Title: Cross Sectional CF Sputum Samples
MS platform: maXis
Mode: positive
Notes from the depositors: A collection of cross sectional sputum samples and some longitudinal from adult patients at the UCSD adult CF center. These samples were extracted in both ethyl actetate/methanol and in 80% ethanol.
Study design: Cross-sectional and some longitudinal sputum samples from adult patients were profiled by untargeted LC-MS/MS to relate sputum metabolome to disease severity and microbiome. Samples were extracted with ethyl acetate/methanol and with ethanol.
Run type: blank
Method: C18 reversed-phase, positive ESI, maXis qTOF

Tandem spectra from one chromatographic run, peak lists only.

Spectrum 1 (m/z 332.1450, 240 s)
105.0313[24]  106.0351[5]  111.0762[13]  149.0584[100]  173.9861[9]  177.0040[12]  185.0463[15]  195.0400[9]  236.9571[10]

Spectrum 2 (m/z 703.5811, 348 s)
137.0697[13]  171.1605[12]  175.0339[12]  184.0721[100]  468.0622[12]  499.0696[16]  506.9030[12]  514.9508[13]  520.8728[13]  561.5117[16]

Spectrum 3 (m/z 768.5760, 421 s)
87.1011[14]  104.1076[14]  141.0715[14]  184.0732[100]  270.9462[14]  341.3154[16]  421.1037[14]  507.9290[14]  625.5090[24]  768.5767[22]

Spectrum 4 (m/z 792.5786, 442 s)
86.0947[19]  104.1045[27]  146.9830[24]  176.8613[17]  184.0719[100]  185.0740[21]  339.2726[17]  395.3050[18]  564.5638[19]  605.5632[23]

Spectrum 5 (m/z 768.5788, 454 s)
151.9748[10]  184.0731[100]  185.0773[8]  314.0789[8]  341.1972[8]  429.9810[8]  554.8746[8]  627.5302[19]  628.5427[13]  709.5110[9]

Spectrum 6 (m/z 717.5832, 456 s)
81.0593[13]  86.0974[14]  184.0732[100]  184.2279[18]  289.9932[12]  308.2930[12]  371.0185[16]  486.9491[13]  495.3063[13]  577.5119[14]

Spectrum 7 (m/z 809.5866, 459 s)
146.9805[36]  184.0733[100]  185.0805[16]  272.2006[11]  329.3064[13]  345.0308[11]  455.0659[10]  625.5174[13]  749.5059[15]  755.4498[11]

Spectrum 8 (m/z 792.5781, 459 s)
86.0964[21]  105.1118[11]  184.0718[100]  265.2465[17]  546.6222[12]  603.5421[11]  605.5472[12]  606.5481[13]  695.4406[12]  765.3554[12]

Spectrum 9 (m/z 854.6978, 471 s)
184.0709[100]  186.0711[12]  268.9568[12]  308.3000[14]  320.9013[12]  509.9331[13]  559.8077[12]  583.5627[13]  754.5270[12]  854.7015[12]

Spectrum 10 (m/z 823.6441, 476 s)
124.9998[11]  135.0108[9]  184.0726[100]  185.0719[13]  504.3420[9]  524.4727[9]  597.4756[10]  638.5578[9]  695.5356[9]  823.6532[10]

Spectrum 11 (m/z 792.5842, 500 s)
146.9810[20]  184.0729[100]  185.0724[20]  186.0765[17]  605.5519[13]  653.4633[12]  733.5207[12]  735.5145[13]  735.5275[12]  736.5322[11]

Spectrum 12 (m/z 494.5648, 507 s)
81.0718[10]  133.0866[9]  176.0664[9]  184.1334[8]  198.8845[8]  207.1007[9]  263.2011[7]  291.9633[11]  323.3489[7]  494.5649[100]
